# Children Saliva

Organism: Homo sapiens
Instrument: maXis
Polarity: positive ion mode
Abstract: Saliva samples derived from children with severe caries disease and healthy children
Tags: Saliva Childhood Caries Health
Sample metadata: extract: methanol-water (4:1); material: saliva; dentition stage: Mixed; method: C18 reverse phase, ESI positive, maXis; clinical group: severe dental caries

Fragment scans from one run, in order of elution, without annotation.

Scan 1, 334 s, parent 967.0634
| m/z | rel. int. |
|---|---|
| 171.0874 | 5 |
| 256.9684 | 5 |
| 313.2460 | 5 |
| 316.9696 | 7 |
| 321.9311 | 5 |
| 321.9602 | 6 |
| 470.0263 | 4 |
| 495.3088 | 4 |
| 496.7389 | 6 |
| 556.8245 | 5 |
| 589.0531 | 5 |
| 599.5878 | 4 |
| 616.6418 | 5 |
| 621.9932 | 6 |
| 658.9702 | 5 |
| 665.6608 | 4 |
| 677.9615 | 13 |
| 678.7889 | 4 |
| 683.1252 | 5 |
| 684.0199 | 4 |
| 752.4749 | 10 |
| 789.9667 | 4 |
| 790.0207 | 5 |
| 831.2381 | 5 |
| 922.0086 | 100 |
| 923.0148 | 18 |
| 924.0100 | 7 |
| 929.5250 | 5 |

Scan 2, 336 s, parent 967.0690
| m/z | rel. int. |
|---|---|
| 229.9265 | 9 |
| 299.9263 | 4 |
| 301.9769 | 5 |
| 309.2681 | 4 |
| 338.7732 | 6 |
| 340.9135 | 4 |
| 372.4092 | 4 |
| 545.9492 | 5 |
| 565.9541 | 4 |
| 596.2708 | 4 |
| 613.5900 | 5 |
| 614.8464 | 4 |
| 676.7749 | 4 |
| 677.9818 | 10 |
| 691.0629 | 6 |
| 765.5917 | 5 |
| 789.9958 | 11 |
| 821.8805 | 6 |
| 871.4686 | 4 |
| 922.0103 | 100 |
| 923.0135 | 22 |
| 926.4264 | 5 |

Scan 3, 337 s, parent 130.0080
| m/z | rel. int. |
|---|---|
| 86.0163 | 15 |
| 95.0477 | 16 |
| 130.0086 | 100 |

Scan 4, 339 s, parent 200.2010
| m/z | rel. int. |
|---|---|
| 114.9543 | 6 |
| 125.0086 | 20 |
| 128.9538 | 16 |
| 130.9635 | 21 |
| 142.9762 | 26 |
| 158.0029 | 100 |
| 158.9294 | 23 |
| 158.9527 | 38 |
| 160.9467 | 25 |
| 176.0080 | 18 |
| 176.9659 | 23 |
| 178.9698 | 25 |
| 181.9791 | 22 |
| 183.9583 | 17 |
| 184.0975 | 18 |

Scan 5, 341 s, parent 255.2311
| m/z | rel. int. |
|---|---|
| 89.0595 | 20 |
| 115.0817 | 38 |
| 125.1324 | 19 |
| 140.0067 | 26 |
| 149.1340 | 28 |
| 171.1404 | 25 |
| 181.1568 | 21 |
| 182.9878 | 12 |
| 188.0406 | 33 |
| 199.1607 | 23 |
| 212.0867 | 31 |
| 214.9593 | 18 |
| 215.2037 | 24 |
| 219.2010 | 31 |
| 220.2184 | 21 |
| 220.8986 | 28 |
| 236.2074 | 19 |
| 237.2221 | 23 |
| 238.2276 | 23 |
| 241.0627 | 21 |
| 251.0896 | 21 |
| 255.2287 | 100 |

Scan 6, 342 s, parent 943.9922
| m/z | rel. int. |
|---|---|
| 156.1385 | 15 |
| 175.9537 | 13 |
| 346.9705 | 14 |
| 417.0470 | 11 |
| 419.1412 | 6 |
| 453.0473 | 21 |
| 472.0912 | 15 |
| 476.1707 | 4 |
| 506.1566 | 8 |
| 512.4456 | 18 |
| 539.9047 | 15 |
| 550.0087 | 11 |
| 551.0872 | 10 |
| 583.1633 | 10 |
| 613.8370 | 15 |
| 654.9713 | 10 |
| 723.1096 | 12 |
| 725.6891 | 15 |
| 730.3738 | 14 |
| 755.7847 | 16 |
| 770.5149 | 5 |
| 773.9931 | 9 |
| 777.9650 | 7 |
| 793.1031 | 10 |
| 796.2442 | 12 |
| 802.8956 | 9 |
| 820.8060 | 12 |
| 888.0104 | 9 |
| 904.1996 | 7 |
| 907.9634 | 20 |
| 922.9578 | 15 |
| 923.0011 | 8 |
| 924.1657 | 17 |
| 929.7836 | 6 |
| 938.3710 | 12 |
| 943.9828 | 100 |

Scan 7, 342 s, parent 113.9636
| m/z | rel. int. |
|---|---|
| 113.0711 | 19 |
| 113.9366 | 12 |
| 113.9642 | 31 |
| 114.0920 | 100 |

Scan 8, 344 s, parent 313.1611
| m/z | rel. int. |
|---|---|
| 85.1058 | 11 |
| 98.9842 | 48 |
| 113.0589 | 14 |
| 113.1331 | 13 |
| 128.1545 | 7 |
| 147.0803 | 7 |
| 155.0471 | 26 |
| 155.1843 | 11 |
| 171.0713 | 13 |
| 196.0757 | 10 |
| 201.0418 | 12 |
| 205.1162 | 9 |
| 211.1108 | 9 |
| 225.1815 | 9 |
| 226.0841 | 6 |
| 231.0489 | 6 |
| 247.8878 | 11 |
| 257.1054 | 15 |
| 258.0991 | 8 |
| 267.0956 | 14 |
| 267.1716 | 100 |
| 267.9167 | 10 |
| 268.1739 | 16 |
| 275.2006 | 10 |
| 279.2301 | 11 |
| 283.0263 | 9 |
| 283.9419 | 16 |
| 296.2336 | 14 |
| 297.1022 | 11 |
| 297.2371 | 6 |
| 311.2655 | 9 |
| 313.1612 | 48 |

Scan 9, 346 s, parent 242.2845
| m/z | rel. int. |
|---|---|
| 127.1130 | 21 |
| 179.1071 | 18 |
| 214.1193 | 20 |
| 219.0400 | 18 |
| 219.9897 | 22 |
| 223.2081 | 19 |
| 226.2120 | 19 |
| 242.2818 | 100 |

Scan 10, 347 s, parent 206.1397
| m/z | rel. int. |
|---|---|
| 117.9338 | 32 |
| 120.9124 | 22 |
| 130.0104 | 27 |
| 154.9931 | 25 |
| 158.9555 | 27 |
| 165.9912 | 16 |
| 170.1235 | 45 |
| 174.9859 | 21 |
| 175.1136 | 17 |
| 183.1692 | 42 |
| 187.9996 | 25 |
| 188.1310 | 27 |
| 188.1719 | 35 |
| 188.9939 | 7 |
| 198.0315 | 19 |
| 203.1330 | 24 |
| 206.1360 | 100 |

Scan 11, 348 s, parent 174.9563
| m/z | rel. int. |
|---|---|
| 130.0238 | 33 |
| 131.9697 | 46 |
| 132.8894 | 33 |
| 133.9265 | 44 |
| 134.9289 | 44 |
| 134.9649 | 6 |
| 150.9624 | 27 |
| 151.9365 | 100 |
| 173.1030 | 43 |

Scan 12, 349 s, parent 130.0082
| m/z | rel. int. |
|---|---|
| 87.0477 | 13 |
| 118.9438 | 11 |
| 124.9954 | 9 |
| 126.9698 | 12 |
| 130.0084 | 100 |

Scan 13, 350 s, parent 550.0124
| m/z | rel. int. |
|---|---|
| 113.9629 | 17 |
| 158.9815 | 14 |
| 167.9407 | 14 |
| 213.1672 | 10 |
| 227.1460 | 10 |
| 229.9517 | 14 |
| 236.9565 | 10 |
| 238.9588 | 10 |
| 250.1042 | 13 |
| 275.1992 | 17 |
| 288.0065 | 15 |
| 293.0429 | 14 |
| 302.9631 | 12 |
| 314.9411 | 15 |
| 317.9406 | 11 |
| 320.9529 | 12 |
| 345.2138 | 15 |
| 357.1385 | 10 |
| 418.2661 | 13 |
| 443.1857 | 10 |
| 482.4829 | 10 |
| 486.2065 | 10 |
| 495.6024 | 25 |
| 496.4710 | 13 |
| 498.4859 | 16 |
| 504.9008 | 17 |
| 506.9824 | 13 |
| 523.3751 | 12 |
| 526.9966 | 100 |
| 527.4872 | 36 |
| 529.9888 | 10 |
| 538.4980 | 33 |
| 538.9968 | 26 |
| 540.0232 | 13 |
| 548.3339 | 13 |
| 550.0092 | 25 |

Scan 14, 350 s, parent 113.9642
| m/z | rel. int. |
|---|---|
| 113.0738 | 46 |
| 113.0938 | 14 |
| 113.9640 | 45 |
| 114.0541 | 16 |
| 114.0903 | 100 |

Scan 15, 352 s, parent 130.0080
| m/z | rel. int. |
|---|---|
| 88.9800 | 7 |
| 110.0186 | 11 |
| 120.0226 | 11 |
| 130.0078 | 100 |

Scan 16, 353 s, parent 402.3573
| m/z | rel. int. |
|---|---|
| 150.1265 | 18 |
| 209.1183 | 15 |
| 276.9218 | 13 |
| 276.9451 | 13 |
| 283.0974 | 10 |
| 283.2628 | 100 |
| 284.2658 | 28 |
| 291.1867 | 8 |
| 293.2300 | 10 |
| 304.3550 | 17 |
| 305.1614 | 9 |
| 325.1430 | 10 |
| 335.9673 | 16 |
| 343.1596 | 18 |
| 345.2771 | 6 |
| 359.1722 | 7 |
| 359.9128 | 17 |
| 362.9045 | 19 |
| 367.1214 | 13 |
| 367.1771 | 13 |
| 370.0696 | 5 |
| 376.7231 | 14 |
| 379.8760 | 16 |
| 381.1309 | 6 |
| 402.3613 | 84 |

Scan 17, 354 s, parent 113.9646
| m/z | rel. int. |
|---|---|
| 86.0577 | 14 |
| 113.9644 | 100 |

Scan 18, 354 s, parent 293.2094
| m/z | rel. int. |
|---|---|
| 149.0248 | 11 |
| 161.0940 | 27 |
| 169.1174 | 11 |
| 201.9766 | 11 |
| 208.9800 | 2 |
| 219.1463 | 8 |
| 221.1201 | 13 |
| 235.0690 | 12 |
| 235.1713 | 24 |
| 250.9715 | 10 |
| 251.2522 | 13 |
| 265.9207 | 6 |
| 269.0307 | 11 |
| 270.8852 | 7 |
| 275.2260 | 6 |
| 276.0089 | 12 |
| 285.0880 | 9 |
| 289.8614 | 9 |
| 291.1947 | 8 |
| 291.2287 | 10 |
| 291.2711 | 14 |
| 293.2051 | 100 |

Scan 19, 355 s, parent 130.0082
| m/z | rel. int. |
|---|---|
| 83.0845 | 23 |
| 101.0591 | 17 |
| 113.9605 | 42 |
| 116.9712 | 19 |
| 118.9676 | 24 |
| 119.0182 | 13 |
| 120.0225 | 21 |
| 130.0102 | 100 |

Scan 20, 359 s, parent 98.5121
| m/z | rel. int. |
|---|---|
| 87.0046 | 100 |
| 88.0038 | 26 |

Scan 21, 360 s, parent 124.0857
| m/z | rel. int. |
|---|---|
| 113.9897 | 3 |
| 114.9656 | 14 |
| 124.0862 | 100 |

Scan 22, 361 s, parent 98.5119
| m/z | rel. int. |
|---|---|
| 87.0040 | 21 |
| 89.5062 | 43 |
| 98.5119 | 100 |

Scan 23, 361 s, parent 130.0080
| m/z | rel. int. |
|---|---|
| 84.0454 | 23 |
| 88.9802 | 9 |
| 106.9914 | 23 |
| 111.9690 | 15 |
| 120.0221 | 35 |
| 130.0107 | 100 |

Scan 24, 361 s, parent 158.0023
| m/z | rel. int. |
|---|---|
| 90.9496 | 23 |
| 115.9579 | 19 |
| 116.9751 | 15 |
| 125.0042 | 16 |
| 128.9462 | 11 |
| 131.0940 | 18 |
| 131.1689 | 5 |
| 135.9403 | 10 |
| 158.0031 | 100 |

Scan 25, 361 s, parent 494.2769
| m/z | rel. int. |
|---|---|
| 177.0899 | 100 |
| 187.8692 | 20 |
| 207.1007 | 57 |
| 213.9892 | 27 |
| 221.0524 | 37 |
| 239.9770 | 24 |
| 240.0928 | 9 |
| 248.0668 | 22 |
| 283.1547 | 26 |
| 294.0373 | 28 |
| 299.1658 | 25 |
| 305.0272 | 30 |
| 306.2455 | 16 |
| 311.1290 | 45 |
| 313.1072 | 40 |
| 323.1327 | 17 |
| 329.2868 | 22 |
| 331.0186 | 25 |
| 333.0196 | 38 |
| 341.2271 | 17 |
| 353.1324 | 12 |
| 359.1982 | 22 |
| 367.2774 | 28 |
| 388.1673 | 18 |
| 411.2043 | 14 |
| 424.2097 | 27 |
| 438.1486 | 21 |
| 445.2060 | 10 |
| 448.1244 | 18 |
| 450.1360 | 27 |
| 450.4247 | 34 |
| 450.9784 | 12 |
| 458.1673 | 22 |
| 469.7325 | 21 |
| 478.1673 | 29 |
| 492.2264 | 27 |

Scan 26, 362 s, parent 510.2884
| m/z | rel. int. |
|---|---|
| 150.9345 | 14 |
| 177.0900 | 89 |
| 207.0975 | 88 |
| 208.1008 | 11 |
| 209.1097 | 10 |
| 210.0644 | 19 |
| 226.1042 | 10 |
| 238.1159 | 10 |
| 240.1308 | 10 |
| 253.1412 | 29 |
| 255.2232 | 7 |
| 283.1511 | 100 |
| 295.7870 | 8 |
| 313.1630 | 10 |
| 314.1561 | 9 |
| 315.1874 | 13 |
| 316.1828 | 11 |
| 324.0622 | 9 |
| 329.1877 | 13 |
| 334.8579 | 7 |
| 340.8487 | 9 |
| 343.0579 | 9 |
| 359.2060 | 34 |
| 363.2469 | 9 |
| 371.2003 | 10 |
| 378.2119 | 10 |
| 400.1523 | 14 |
| 400.2642 | 8 |
| 406.1443 | 13 |
| 421.8123 | 11 |
| 422.8507 | 10 |
| 440.2442 | 10 |
| 446.2442 | 8 |
| 467.1594 | 12 |
| 468.1885 | 8 |
| 493.2577 | 8 |

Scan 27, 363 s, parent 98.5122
| m/z | rel. int. |
|---|---|
| 87.0044 | 41 |
| 89.5059 | 25 |
| 89.5301 | 4 |
| 90.0074 | 21 |
| 96.0088 | 37 |
| 98.5130 | 100 |

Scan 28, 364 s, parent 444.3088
| m/z | rel. int. |
|---|---|
| 83.0777 | 11 |
| 136.9844 | 11 |
| 137.0053 | 12 |
| 163.1106 | 10 |
| 171.0203 | 9 |
| 174.9208 | 9 |
| 188.9986 | 11 |
| 189.1763 | 16 |
| 192.9473 | 13 |
| 198.9851 | 12 |
| 199.0745 | 14 |
| 210.9596 | 13 |
| 246.9823 | 11 |
| 254.9431 | 10 |
| 267.2047 | 12 |
| 299.0212 | 11 |
| 301.9931 | 14 |
| 304.8658 | 10 |
| 306.9366 | 10 |
| 335.0625 | 9 |
| 359.1111 | 14 |
| 361.1353 | 25 |
| 369.0122 | 11 |
| 379.1461 | 47 |
| 380.1487 | 12 |
| 381.1368 | 10 |
| 397.1598 | 27 |
| 398.1672 | 17 |
| 399.2508 | 100 |
| 400.2410 | 15 |
| 401.2280 | 13 |
| 401.2511 | 14 |
| 402.1684 | 11 |
| 413.8922 | 12 |
| 423.3790 | 15 |
| 437.1385 | 10 |

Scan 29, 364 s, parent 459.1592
| m/z | rel. int. |
|---|---|
| 135.1126 | 16 |
| 144.9574 | 21 |
| 167.9724 | 36 |
| 170.9099 | 16 |
| 171.0105 | 17 |
| 208.9232 | 25 |
| 219.9971 | 20 |
| 226.9258 | 19 |
| 229.1266 | 23 |
| 241.1305 | 19 |
| 244.9398 | 30 |
| 246.9532 | 41 |
| 249.9461 | 24 |
| 325.2681 | 15 |
| 331.1472 | 19 |
| 375.1226 | 21 |
| 377.1125 | 100 |
| 379.1112 | 18 |
| 395.1132 | 65 |
| 400.8104 | 15 |
| 402.2238 | 16 |
| 403.3665 | 20 |
| 413.1312 | 57 |
| 414.1505 | 18 |
| 415.1204 | 37 |
| 415.1776 | 19 |
| 418.1483 | 55 |
| 419.1451 | 27 |
| 423.3173 | 25 |
| 433.8641 | 18 |
| 436.1325 | 23 |
| 436.1599 | 21 |
| 439.0038 | 17 |
| 443.2897 | 21 |
| 457.2288 | 17 |
| 459.1583 | 39 |

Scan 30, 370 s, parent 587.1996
| m/z | rel. int. |
|---|---|
| 91.0538 | 9 |
| 213.1158 | 8 |
| 220.9330 | 7 |
| 234.8986 | 10 |
| 258.9693 | 9 |
| 270.9457 | 9 |
| 301.1402 | 100 |
| 302.1449 | 11 |
| 311.1627 | 10 |
| 311.2523 | 18 |
| 312.1435 | 8 |
| 315.1679 | 12 |
| 342.1532 | 10 |
| 343.1924 | 8 |
| 349.8127 | 9 |
| 350.8154 | 7 |
| 362.2691 | 8 |
| 391.0351 | 7 |
| 397.2835 | 9 |
| 402.9978 | 6 |
| 432.1285 | 8 |
| 432.8049 | 8 |
| 439.1273 | 9 |
| 464.1634 | 12 |
| 469.1255 | 6 |
| 469.1521 | 11 |
| 470.1279 | 8 |
| 501.3072 | 7 |
| 505.1310 | 7 |
| 533.3087 | 11 |
| 540.2480 | 10 |
| 542.3477 | 8 |
| 566.3069 | 11 |
| 568.2925 | 6 |
| 585.3135 | 7 |
| 587.1929 | 49 |

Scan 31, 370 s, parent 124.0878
| m/z | rel. int. |
|---|---|
| 99.9457 | 21 |
| 124.0875 | 100 |

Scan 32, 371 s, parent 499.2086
| m/z | rel. int. |
|---|---|
| 126.9941 | 29 |
| 131.0507 | 13 |
| 182.1538 | 11 |
| 184.0721 | 11 |
| 187.0225 | 9 |
| 187.9514 | 11 |
| 219.1723 | 12 |
| 252.1021 | 8 |
| 283.1581 | 9 |
| 295.1504 | 16 |
| 301.1428 | 11 |
| 330.9917 | 11 |
| 331.0241 | 56 |
| 332.0344 | 14 |
| 333.0319 | 9 |
| 334.1513 | 12 |
| 338.9934 | 11 |
| 343.3314 | 11 |
| 345.1196 | 10 |
| 350.7373 | 9 |
| 353.2491 | 8 |
| 357.1494 | 11 |
| 367.2571 | 15 |
| 383.2447 | 9 |
| 387.2420 | 8 |
| 387.6954 | 16 |
| 390.1100 | 8 |
| 398.1367 | 13 |
| 442.8531 | 8 |
| 449.1100 | 8 |
| 452.9069 | 9 |
| 455.1488 | 7 |
| 467.9201 | 12 |
| 482.2317 | 12 |
| 483.3439 | 10 |
| 499.2073 | 100 |

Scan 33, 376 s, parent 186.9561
| m/z | rel. int. |
|---|---|
| 100.9331 | 16 |
| 105.9329 | 16 |
| 119.9827 | 24 |
| 127.0911 | 20 |
| 128.9489 | 35 |
| 137.9860 | 10 |
| 141.9574 | 17 |
| 145.1041 | 42 |
| 145.9339 | 18 |
| 145.9510 | 21 |
| 146.9567 | 15 |
| 161.9836 | 17 |
| 163.1143 | 100 |
| 163.9364 | 23 |
| 163.9956 | 10 |
| 164.1185 | 14 |
| 164.9483 | 25 |
| 165.1111 | 9 |
| 181.9512 | 27 |
| 185.0827 | 18 |
| 186.9578 | 45 |

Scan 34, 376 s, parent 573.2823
| m/z | rel. int. |
|---|---|
| 119.9566 | 8 |
| 126.9956 | 9 |
| 132.0763 | 8 |
| 147.0805 | 7 |
| 179.1414 | 10 |
| 187.0264 | 17 |
| 206.9493 | 7 |
| 207.0997 | 15 |
| 227.0583 | 11 |
| 238.9947 | 10 |
| 287.1523 | 16 |
| 309.0884 | 8 |
| 311.0192 | 17 |
| 331.0234 | 63 |
| 331.9880 | 12 |
| 333.0063 | 9 |
| 377.1850 | 6 |
| 394.7288 | 9 |
| 396.1214 | 10 |
| 402.2437 | 11 |
| 405.1572 | 8 |
| 407.2109 | 6 |
| 411.9436 | 6 |
| 417.8715 | 9 |
| 423.4936 | 10 |
| 447.2651 | 8 |
| 449.0959 | 9 |
| 497.7653 | 8 |
| 517.2333 | 15 |
| 537.1783 | 11 |
| 551.0078 | 14 |
| 552.3683 | 7 |
| 556.3266 | 8 |
| 562.3552 | 9 |
| 570.8643 | 9 |
| 573.2858 | 100 |

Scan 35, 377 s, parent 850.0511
| m/z | rel. int. |
|---|---|
| 184.0706 | 65 |
| 193.1595 | 15 |
| 226.9862 | 18 |
| 245.9383 | 15 |
| 250.9197 | 14 |
| 283.1460 | 13 |
| 297.0341 | 18 |
| 332.9583 | 12 |
| 337.1840 | 14 |
| 338.9371 | 13 |
| 339.0627 | 14 |
| 340.0750 | 13 |
| 369.2824 | 12 |
| 414.0645 | 13 |
| 415.7788 | 12 |
| 429.2346 | 12 |
| 492.9966 | 13 |
| 606.9169 | 14 |
| 644.9705 | 15 |
| 656.9897 | 13 |
| 667.3464 | 22 |
| 675.9771 | 24 |
| 676.9889 | 17 |
| 697.3011 | 16 |
| 699.5989 | 18 |
| 717.0957 | 13 |
| 736.8679 | 17 |
| 743.4456 | 14 |
| 743.8749 | 12 |
| 755.3945 | 13 |
| 766.7656 | 14 |
| 796.3877 | 20 |
| 806.8886 | 13 |
| 807.4089 | 13 |
| 807.9947 | 100 |
| 850.0425 | 63 |

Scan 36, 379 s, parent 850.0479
| m/z | rel. int. |
|---|---|
| 178.0190 | 10 |
| 184.0719 | 10 |
| 186.0749 | 6 |
| 279.0471 | 8 |
| 296.1001 | 5 |
| 322.0070 | 8 |
| 371.1207 | 6 |
| 411.0723 | 5 |
| 415.1828 | 5 |
| 431.9442 | 10 |
| 453.1295 | 10 |
| 457.8325 | 7 |
| 501.1279 | 6 |
| 529.1645 | 7 |
| 551.1155 | 6 |
| 591.9470 | 8 |
| 592.1785 | 5 |
| 619.9997 | 6 |
| 629.0112 | 5 |
| 630.9941 | 6 |
| 663.2129 | 5 |
| 663.7645 | 7 |
| 675.9766 | 14 |
| 687.3348 | 5 |
| 728.3941 | 7 |
| 752.0814 | 6 |
| 769.6241 | 5 |
| 769.8900 | 6 |
| 771.8519 | 8 |
| 808.0015 | 100 |
| 808.9987 | 25 |
| 809.9933 | 5 |
| 833.5546 | 6 |
| 846.6880 | 5 |
| 847.4776 | 7 |
| 847.6820 | 7 |

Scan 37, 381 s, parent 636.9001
| m/z | rel. int. |
|---|---|
| 133.0928 | 81 |
| 151.0634 | 86 |
| 177.1208 | 62 |
| 195.1223 | 44 |
| 205.0592 | 61 |
| 217.8055 | 51 |
| 287.1130 | 40 |
| 289.2155 | 59 |
| 291.2295 | 71 |
| 326.2179 | 53 |
| 353.2162 | 63 |
| 355.9359 | 63 |
| 364.1843 | 46 |
| 369.0540 | 46 |
| 384.3965 | 58 |
| 392.9585 | 53 |
| 407.2068 | 68 |
| 441.3315 | 38 |
| 451.2391 | 46 |
| 451.2954 | 59 |
| 468.1285 | 54 |
| 484.7782 | 44 |
| 510.0144 | 56 |
| 517.2991 | 50 |
| 522.2989 | 42 |
| 549.3444 | 46 |
| 575.1177 | 45 |
| 577.9539 | 38 |
| 593.9268 | 46 |
| 596.3918 | 44 |
| 597.3188 | 53 |
| 607.2580 | 51 |
| 613.1940 | 42 |
| 628.8895 | 63 |
| 629.3817 | 49 |
| 634.4530 | 100 |

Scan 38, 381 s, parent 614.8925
| m/z | rel. int. |
|---|---|
| 123.1168 | 45 |
| 131.0701 | 35 |
| 133.0849 | 100 |
| 144.9803 | 47 |
| 208.1563 | 49 |
| 269.2276 | 40 |
| 279.0036 | 54 |
| 291.2310 | 44 |
| 309.9369 | 64 |
| 323.9330 | 49 |
| 328.8005 | 41 |
| 331.2189 | 50 |
| 355.1760 | 52 |
| 389.2022 | 42 |
| 392.2544 | 51 |
| 393.0238 | 40 |
| 437.2310 | 34 |
| 452.2284 | 45 |
| 468.7979 | 35 |
| 479.2108 | 41 |
| 498.2056 | 44 |
| 520.1620 | 40 |
| 539.2581 | 37 |
| 542.2922 | 40 |
| 547.0931 | 35 |
| 553.9449 | 44 |
| 560.0236 | 40 |
| 573.1636 | 36 |
| 574.7852 | 40 |
| 590.4214 | 41 |
| 595.2585 | 42 |
| 597.3326 | 46 |
| 606.3783 | 38 |
| 606.8850 | 53 |
| 612.4031 | 67 |
| 612.9014 | 48 |

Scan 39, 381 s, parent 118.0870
| m/z | rel. int. |
|---|---|
| 76.9254 | 11 |
| 100.1112 | 5 |
| 118.0879 | 100 |

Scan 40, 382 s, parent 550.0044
| m/z | rel. int. |
|---|---|
| 85.1030 | 43 |
| 117.9613 | 21 |
| 133.0833 | 23 |
| 147.0721 | 22 |
| 177.1164 | 30 |
| 187.0951 | 22 |
| 209.1105 | 25 |
| 211.1308 | 25 |
| 221.1396 | 21 |
| 229.0041 | 32 |
| 243.1243 | 34 |
| 246.9143 | 21 |
| 253.2228 | 21 |
| 259.8989 | 25 |
| 270.9812 | 24 |
| 287.1434 | 25 |
| 300.2523 | 21 |
| 305.2430 | 23 |
| 323.2470 | 38 |
| 349.1799 | 22 |
| 414.7797 | 34 |
| 425.0798 | 27 |
| 451.2217 | 25 |
| 466.2268 | 24 |
| 477.7596 | 22 |
| 518.9788 | 22 |
| 526.9887 | 100 |
| 528.9843 | 24 |
| 529.9870 | 31 |
| 536.7932 | 22 |
| 539.0280 | 24 |
| 539.2709 | 24 |
| 539.4882 | 26 |
| 540.5080 | 24 |
| 540.8241 | 29 |
| 540.9990 | 23 |
